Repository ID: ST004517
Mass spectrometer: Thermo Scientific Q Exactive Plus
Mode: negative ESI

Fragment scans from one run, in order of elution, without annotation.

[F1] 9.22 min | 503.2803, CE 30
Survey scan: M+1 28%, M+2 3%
data = [(360.185, 100), (273.153, 83), (169.106, 36), (59.014, 24), (239.165, 24), (120.012, 22), (213.132, 13), (361.189, 7), (85.029, 5), (201.052, 4), (391.105, 3), (360.138, 3), (221.155, 3), (274.156, 3), (273.123, 3), (120.083, 3), (86.025, 2), (495.742, 2), (439.802, 2), (211.154, 2), (449.693, 2), (158.162, 2)]

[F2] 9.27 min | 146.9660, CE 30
data = [(61.988, 100), (102.949, 14), (87.925, 7), (123.946, 4), (90.933, 3)]

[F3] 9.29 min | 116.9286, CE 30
data = [(67.900, 100), (97.439, 78), (67.904, 38), (84.583, 20), (72.872, 19), (70.482, 18), (101.942, 18)]

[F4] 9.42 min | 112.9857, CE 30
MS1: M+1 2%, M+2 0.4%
data = [(57.755, 100), (93.338, 99), (68.034, 98), (85.279, 96), (74.263, 91), (73.531, 86), (77.769, 79)]

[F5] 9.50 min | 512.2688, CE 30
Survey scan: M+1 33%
data = [(512.268, 100), (56.921, 5), (56.918, 2), (79.958, 1), (233.997, 1), (333.886, 1), (143.096, 1)]

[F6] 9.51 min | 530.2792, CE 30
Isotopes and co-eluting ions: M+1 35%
data = [(530.280, 100), (124.007, 6), (58.923, 5), (96.960, 3), (152.003, 2), (171.076, 2)]

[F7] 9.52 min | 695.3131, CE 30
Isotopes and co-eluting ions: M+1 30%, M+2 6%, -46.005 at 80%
data = [(611.286, 100), (363.133, 87), (319.143, 44), (361.392, 32), (622.531, 31), (578.341, 29), (629.079, 29), (334.026, 28)]

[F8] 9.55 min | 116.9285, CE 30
data = [(78.997, 100), (68.196, 95), (97.438, 84), (54.343, 83)]

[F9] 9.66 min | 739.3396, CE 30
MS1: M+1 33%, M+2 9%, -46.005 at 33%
data = [(436.821, 100), (162.889, 98), (154.092, 91), (382.259, 86)]

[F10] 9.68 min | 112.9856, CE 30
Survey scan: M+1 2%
data = [(50.173, 100), (91.585, 81), (97.437, 80), (68.345, 78), (65.463, 76)]

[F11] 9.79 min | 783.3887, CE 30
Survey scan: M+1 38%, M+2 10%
data = [(772.529, 100), (525.968, 76), (771.237, 72), (250.859, 65), (559.786, 62), (546.962, 60), (179.928, 58), (116.930, 56)]

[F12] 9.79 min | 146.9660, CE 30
data = [(61.988, 100), (102.948, 13), (87.925, 4), (90.934, 3), (123.946, 2)]

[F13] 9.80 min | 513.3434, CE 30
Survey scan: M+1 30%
data = [(513.346, 100), (467.334, 16), (423.272, 14), (310.719, 11), (61.988, 10)]

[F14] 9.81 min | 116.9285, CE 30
data = [(55.006, 100), (72.731, 97), (85.283, 96), (95.915, 93), (56.655, 81)]

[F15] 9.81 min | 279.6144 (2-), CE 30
data = [(279.614, 100), (96.960, 39), (462.267, 16), (463.273, 6), (81.106, 1), (253.710, 1), (315.487, 1), (194.901, 1), (225.711, 1), (541.341, 1), (135.596, 1), (64.770, 1), (94.293, 1), (105.484, 1)]

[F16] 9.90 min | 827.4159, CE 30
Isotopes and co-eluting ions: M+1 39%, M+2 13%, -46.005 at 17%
data = [(275.957, 100), (772.782, 99), (375.993, 87), (160.850, 79), (332.115, 77)]

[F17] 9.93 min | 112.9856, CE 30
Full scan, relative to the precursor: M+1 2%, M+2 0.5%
data = [(103.754, 100), (107.005, 94), (104.717, 89), (109.614, 83), (80.216, 80), (62.787, 79), (54.534, 79), (70.023, 79), (62.184, 78), (59.001, 73)]

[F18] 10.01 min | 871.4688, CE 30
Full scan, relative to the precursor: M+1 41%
data = [(68.024, 100), (68.020, 70), (772.787, 48), (859.960, 32), (800.750, 30), (107.920, 27)]

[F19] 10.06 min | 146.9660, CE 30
data = [(61.988, 100), (102.949, 16), (87.925, 7), (123.946, 4), (90.933, 2)]

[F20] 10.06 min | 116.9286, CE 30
data = [(92.392, 100), (80.854, 96), (55.395, 91), (83.543, 89), (66.000, 82), (53.630, 82), (115.414, 80), (100.362, 76), (62.929, 74)]

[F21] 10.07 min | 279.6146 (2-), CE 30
data = [(279.614, 100), (96.960, 38), (462.268, 20), (463.272, 6), (68.660, 2), (97.442, 2), (79.957, 2), (97.436, 1), (319.779, 1), (463.331, 1), (101.641, 1), (181.257, 1), (51.365, 1), (160.308, 1), (68.056, 1), (201.710, 1), (52.802, 1), (158.115, 1), (114.785, 1), (64.622, 1), (55.488, 1), (75.229, 1)]

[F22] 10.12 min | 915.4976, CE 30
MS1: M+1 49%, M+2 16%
data = [(67.953, 100), (772.853, 24), (343.291, 21), (578.589, 20), (320.027, 17), (169.069, 16), (77.944, 16), (135.910, 15)]

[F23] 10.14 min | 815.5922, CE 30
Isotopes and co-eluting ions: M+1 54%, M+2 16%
data = [(407.280, 100), (408.283, 12), (67.918, 6)]

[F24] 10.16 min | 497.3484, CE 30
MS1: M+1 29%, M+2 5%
data = [(67.906, 100), (497.343, 52), (89.024, 23), (180.000, 14), (170.847, 13), (132.957, 13), (54.915, 13), (50.896, 12)]

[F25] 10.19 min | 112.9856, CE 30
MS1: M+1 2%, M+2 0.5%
data = [(96.821, 100), (99.909, 91), (73.300, 85), (60.552, 82)]

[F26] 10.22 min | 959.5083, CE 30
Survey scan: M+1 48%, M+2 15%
data = [(772.441, 100), (561.693, 86), (205.807, 79), (583.710, 77)]

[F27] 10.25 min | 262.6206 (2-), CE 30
data = [(262.620, 100), (74.025, 83), (96.960, 50), (451.216, 39), (452.218, 9), (68.774, 3), (240.627, 3), (97.438, 3), (140.920, 2), (55.701, 2), (59.592, 2), (75.028, 2), (82.081, 2), (55.333, 2), (103.621, 2), (113.138, 2), (156.476, 2), (121.133, 2)]

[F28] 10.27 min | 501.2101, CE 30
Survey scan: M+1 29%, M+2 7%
data = [(501.210, 100), (89.007, 94), (120.012, 75), (327.145, 55), (237.132, 31), (173.010, 30), (86.025, 30), (414.179, 21), (109.012, 15), (217.000, 11), (205.160, 7), (219.121, 5), (82.996, 5), (128.934, 5)]

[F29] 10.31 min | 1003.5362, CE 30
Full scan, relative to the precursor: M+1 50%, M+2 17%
data = [(772.789, 100), (544.356, 91), (926.634, 91), (451.371, 86), (230.155, 85), (139.963, 79), (305.104, 79)]

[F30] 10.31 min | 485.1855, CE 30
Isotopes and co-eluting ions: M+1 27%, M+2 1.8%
data = [(331.191, 100), (96.960, 13), (332.194, 8), (67.929, 5), (68.080, 4), (68.077, 4), (53.912, 4), (152.986, 3), (120.013, 3), (331.232, 3)]

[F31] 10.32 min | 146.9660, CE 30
data = [(61.988, 100), (102.949, 14), (87.925, 5), (123.946, 4), (58.959, 3), (90.933, 3)]

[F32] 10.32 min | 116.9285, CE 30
data = [(106.530, 100), (56.094, 94), (74.558, 89), (94.222, 89), (112.764, 86), (60.255, 81)]

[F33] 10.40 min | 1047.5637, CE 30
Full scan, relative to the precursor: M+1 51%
data = [(262.890, 100), (926.708, 100), (931.731, 96), (321.878, 84), (293.363, 82), (646.180, 80)]

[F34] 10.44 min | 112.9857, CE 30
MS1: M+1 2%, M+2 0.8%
data = [(61.298, 100), (72.391, 99), (52.607, 89), (52.188, 88), (53.013, 80)]

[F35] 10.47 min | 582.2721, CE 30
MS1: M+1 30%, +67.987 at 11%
data = [(514.284, 100), (582.272, 18), (515.286, 9)]

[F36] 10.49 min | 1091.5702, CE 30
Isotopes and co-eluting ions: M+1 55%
data = [(225.141, 100), (514.286, 97), (629.708, 95), (687.056, 86), (256.208, 83), (303.258, 81), (124.007, 81)]

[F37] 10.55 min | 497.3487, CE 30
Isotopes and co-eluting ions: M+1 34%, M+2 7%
data = [(67.907, 100), (497.345, 65), (409.083, 22), (318.990, 18), (184.117, 17), (113.024, 14)]

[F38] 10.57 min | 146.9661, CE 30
data = [(61.988, 100), (102.949, 14), (123.946, 3), (87.925, 3), (58.959, 2), (90.933, 2)]

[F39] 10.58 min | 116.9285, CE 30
data = [(109.880, 100), (62.044, 100), (75.077, 97), (53.964, 97), (95.079, 95), (77.068, 95), (67.000, 94), (90.114, 91), (111.840, 90), (97.884, 90), (63.933, 88), (86.872, 88), (85.005, 85), (57.087, 84), (95.127, 84), (79.885, 76)]

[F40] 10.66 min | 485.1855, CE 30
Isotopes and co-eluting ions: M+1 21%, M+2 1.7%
data = [(485.180, 100), (331.191, 75), (332.194, 7), (96.960, 6), (53.912, 6), (152.986, 5), (67.929, 5), (67.991, 2), (67.994, 2), (331.232, 2), (120.012, 2), (67.934, 2)]

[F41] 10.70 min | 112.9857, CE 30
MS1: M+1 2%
data = [(69.196, 100), (97.441, 64), (90.175, 39), (82.451, 36), (93.773, 35), (63.419, 35), (68.654, 34), (90.666, 34), (90.385, 31)]

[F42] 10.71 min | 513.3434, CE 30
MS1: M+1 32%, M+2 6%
data = [(513.347, 100), (467.339, 43), (67.882, 23), (96.960, 21), (57.040, 9), (57.038, 6), (98.979, 6), (87.018, 6), (262.866, 5)]

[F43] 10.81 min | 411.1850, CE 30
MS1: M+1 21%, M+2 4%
data = [(411.185, 100), (96.960, 40)]

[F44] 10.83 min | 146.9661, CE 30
data = [(61.988, 100), (102.949, 12), (87.925, 7), (90.933, 3), (123.946, 3)]

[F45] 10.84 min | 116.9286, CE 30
data = [(55.391, 100), (53.387, 96), (55.630, 92), (59.391, 83)]

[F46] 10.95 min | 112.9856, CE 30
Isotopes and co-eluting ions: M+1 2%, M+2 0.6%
data = [(107.594, 100)]

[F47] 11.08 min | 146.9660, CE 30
data = [(61.988, 100), (102.949, 8), (123.947, 2)]

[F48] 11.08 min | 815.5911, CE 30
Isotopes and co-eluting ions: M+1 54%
data = [(407.280, 100), (408.283, 14)]

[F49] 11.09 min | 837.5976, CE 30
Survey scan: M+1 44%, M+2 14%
data = [(837.597, 100), (407.280, 78), (408.283, 14), (93.065, 5), (68.938, 2), (363.290, 2), (427.247, 2), (93.059, 2), (429.264, 2), (447.272, 2), (773.005, 2)]

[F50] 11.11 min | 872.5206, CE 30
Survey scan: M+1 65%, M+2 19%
data = [(464.182, 100), (420.192, 56), (465.322, 27), (348.173, 16), (465.183, 16), (253.134, 14), (376.202, 13), (464.293, 13), (421.195, 8), (407.280, 7), (360.174, 5), (73.029, 5), (772.770, 5), (72.993, 4), (222.937, 3), (627.825, 3), (96.960, 3), (751.148, 3), (321.099, 3), (362.169, 3), (122.060, 3), (248.278, 3)]

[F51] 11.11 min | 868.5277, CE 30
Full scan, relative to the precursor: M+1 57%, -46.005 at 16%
data = [(868.531, 100), (461.199, 27), (479.211, 18), (343.753, 9), (585.593, 9), (349.675, 9), (68.892, 9), (480.077, 8), (278.845, 8)]

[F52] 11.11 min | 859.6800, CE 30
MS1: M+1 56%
data = [(407.280, 100), (408.283, 18)]

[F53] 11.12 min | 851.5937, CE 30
data = [(443.257, 100), (407.281, 41), (444.258, 16), (772.796, 9), (593.691, 7)]

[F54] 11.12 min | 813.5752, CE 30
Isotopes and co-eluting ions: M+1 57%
data = [(405.264, 100), (407.280, 24), (406.268, 15), (408.284, 4), (361.275, 3), (813.572, 2)]

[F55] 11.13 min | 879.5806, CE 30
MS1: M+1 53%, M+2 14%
data = [(471.242, 100), (96.960, 19), (472.245, 17)]

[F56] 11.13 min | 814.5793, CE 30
data = [(407.280, 100)]

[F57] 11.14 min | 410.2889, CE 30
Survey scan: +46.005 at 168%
data = [(410.289, 100), (346.275, 1), (366.300, 1), (364.291, 1), (374.269, 1), (348.290, 1), (328.267, 1), (344.267, 1), (96.960, 1), (392.278, 1), (362.270, 1)]

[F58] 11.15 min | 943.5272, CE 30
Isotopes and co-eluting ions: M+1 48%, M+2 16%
data = [(471.242, 100), (96.960, 20), (472.245, 15), (551.199, 5), (943.524, 2)]

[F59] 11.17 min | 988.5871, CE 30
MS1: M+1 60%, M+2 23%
data = [(471.242, 100), (96.960, 16), (472.245, 13), (943.527, 10), (551.198, 7), (944.529, 4)]

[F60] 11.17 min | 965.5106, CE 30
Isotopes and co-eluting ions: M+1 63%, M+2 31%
data = [(471.241, 100), (965.509, 99), (96.960, 67), (493.224, 33), (472.243, 14), (494.228, 6), (493.287, 4), (772.954, 3), (803.943, 2), (252.213, 2), (83.097, 2), (98.083, 2)]

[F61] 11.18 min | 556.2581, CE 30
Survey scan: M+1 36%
data = [(493.224, 100), (471.242, 86), (96.960, 75), (67.930, 36), (494.227, 12), (472.246, 11), (472.948, 6), (79.957, 5), (297.159, 4)]

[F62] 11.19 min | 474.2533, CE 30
data = [(98.956, 100), (96.960, 38), (98.964, 17), (407.280, 15), (97.959, 3)]

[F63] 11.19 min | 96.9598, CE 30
data = [(78.959, 100), (96.960, 80), (65.891, 4), (72.904, 4)]
